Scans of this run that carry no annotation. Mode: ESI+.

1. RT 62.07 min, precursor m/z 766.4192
[
  peak 184.0778 / 18
  peak 264.3095 / 37
  peak 271.2015 / 18
  peak 403.7685 / 20
  peak 481.4776 / 16
  peak 564.5494 / 23
  peak 580.4822 / 16
  peak 586.6737 / 71
  peak 588.6931 / 35
  peak 604.7302 / 38
  peak 619.7659 / 16
  peak 620.8158 / 70
  peak 623.5420 / 20
  peak 625.7969 / 76
  peak 631.8783 / 17
  peak 641.7042 / 71
  peak 642.5775 / 81
  peak 667.5380 / 30
  peak 668.5704 / 91
  peak 677.9092 / 20
  peak 694.9979 / 21
  peak 698.9885 / 23
  peak 704.5861 / 32
  peak 720.6660 / 28
  peak 723.6035 / 100
  peak 729.6062 / 30
  peak 747.6355 / 28
  peak 748.5392 / 46
]

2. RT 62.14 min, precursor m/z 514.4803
[
  peak 153.1952 / 18
  peak 153.8619 / 5
  peak 173.1841 / 7
  peak 377.4484 / 9
  peak 468.4227 / 17
  peak 480.5200 / 23
  peak 496.2632 / 100
  peak 497.4586 / 16
  peak 503.0493 / 8
  peak 510.1634 / 6
]

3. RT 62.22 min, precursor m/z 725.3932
[
  peak 333.3353 / 28
  peak 339.9583 / 22
  peak 351.3181 / 100
  peak 707.6456 / 10
  peak 708.3672 / 49
]

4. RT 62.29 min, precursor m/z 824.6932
[
  peak 642.8473 / 6
  peak 644.6989 / 21
  peak 662.9689 / 7
  peak 683.7476 / 4
  peak 765.6638 / 100
  peak 766.5734 / 5
  peak 806.6782 / 16
  peak 815.5908 / 4
]

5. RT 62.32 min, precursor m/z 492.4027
[
  peak 155.9921 / 15
  peak 254.9491 / 25
  peak 263.1176 / 26
  peak 264.3090 / 67
  peak 304.3419 / 53
  peak 420.4218 / 61
  peak 449.4457 / 100
  peak 450.3561 / 70
  peak 451.4551 / 23
  peak 457.1366 / 25
  peak 482.1472 / 94
  peak 483.2362 / 59
]

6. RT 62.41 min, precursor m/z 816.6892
[
  peak 170.9304 / 4
  peak 184.0231 / 100
  peak 195.2240 / 14
  peak 280.2885 / 8
  peak 284.2385 / 8
  peak 369.1036 / 7
  peak 431.4734 / 8
  peak 451.8467 / 4
  peak 513.3584 / 8
  peak 523.9402 / 6
  peak 560.4753 / 3
  peak 631.7439 / 5
  peak 654.6039 / 17
  peak 675.6536 / 42
  peak 693.4841 / 11
  peak 718.5710 / 53
  peak 756.8699 / 5
  peak 758.7795 / 34
  peak 773.4188 / 23
  peak 785.1367 / 6
  peak 798.7645 / 49
  peak 802.2948 / 11
]

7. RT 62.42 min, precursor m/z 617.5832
[
  peak 247.2704 / 5
  peak 264.3297 / 5
  peak 265.3065 / 7
  peak 275.2609 / 5
  peak 279.2529 / 6
  peak 287.3523 / 4
  peak 289.2590 / 9
  peak 293.2333 / 8
  peak 305.2191 / 17
  peak 307.2823 / 100
  peak 309.3239 / 32
  peak 310.3325 / 11
  peak 311.2971 / 3
  peak 327.3494 / 11
  peak 333.2929 / 41
  peak 334.3435 / 9
  peak 335.3818 / 5
  peak 351.2918 / 14
  peak 361.3659 / 7
  peak 581.7369 / 6
  peak 599.6201 / 53
]

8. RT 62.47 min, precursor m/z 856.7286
[
  peak 184.0155 / 91
  peak 185.1017 / 25
  peak 205.1863 / 29
  peak 339.2866 / 52
  peak 381.3028 / 22
  peak 461.0336 / 11
  peak 489.4544 / 28
  peak 490.3808 / 30
  peak 502.5451 / 47
  peak 510.5339 / 31
  peak 572.2553 / 10
  peak 600.6687 / 15
  peak 670.3175 / 17
  peak 741.4231 / 20
  peak 742.8241 / 19
  peak 759.0255 / 44
  peak 769.6212 / 38
  peak 785.0443 / 18
  peak 796.6620 / 91
  peak 797.6466 / 67
  peak 798.5057 / 29
  peak 799.9062 / 34
  peak 814.4871 / 54
  peak 820.6946 / 33
  peak 833.2616 / 11
  peak 837.9658 / 100
  peak 838.7350 / 69
  peak 839.9957 / 24
]

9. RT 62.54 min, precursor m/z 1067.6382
[
  peak 397.0246 / 3
  peak 633.5529 / 4
  peak 787.3297 / 21
  peak 843.3896 / 93
  peak 863.9222 / 3
  peak 899.4520 / 100
  peak 955.5159 / 98
  peak 1011.5758 / 13
  peak 1029.8754 / 3
]

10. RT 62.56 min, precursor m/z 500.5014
[
  peak 179.0423 / 49
  peak 215.0365 / 48
  peak 233.9339 / 54
  peak 277.2095 / 85
  peak 382.1814 / 59
  peak 437.2852 / 17
  peak 450.3619 / 92
  peak 464.4166 / 42
  peak 482.2450 / 100
  peak 483.3863 / 55
]

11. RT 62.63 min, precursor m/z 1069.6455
[
  peak 175.9548 / 6
  peak 184.0744 / 7
  peak 263.7716 / 6
  peak 340.2479 / 6
  peak 580.1110 / 6
  peak 581.1743 / 6
  peak 656.3109 / 6
  peak 788.3296 / 15
  peak 789.3414 / 19
  peak 843.3940 / 7
  peak 844.3931 / 65
  peak 845.3964 / 95
  peak 900.4592 / 39
  peak 901.4583 / 100
  peak 910.5671 / 5
  peak 947.5526 / 5
  peak 953.6555 / 7
  peak 956.5322 / 20
  peak 957.5204 / 96
  peak 967.8876 / 5
  peak 994.1255 / 6
  peak 1013.5881 / 19
]

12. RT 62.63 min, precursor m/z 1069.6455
[
  peak 956.5604 / 4
  peak 957.5579 / 16
  peak 1012.6375 / 14
  peak 1013.6010 / 100
  peak 1014.2676 / 5
]

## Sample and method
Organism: Mus musculus
MS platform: LTQ Orbitrap Velos
Study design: Lipidomics of C57BL/6J mouse cortex after infection with wild-type West Nile virus, an E218A mutant, or mock inoculation with PBS. Samples were collected at 1, 2, 4 and 6 days after infection with 5 mice per group.
Extract: MPLEx chloroform/methanol, lipid phase
Strain: C57BL/6J
Method: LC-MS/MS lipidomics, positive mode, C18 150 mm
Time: 1 days
Treatment: wild-type West Nile virus
Material: brain cortex
Title: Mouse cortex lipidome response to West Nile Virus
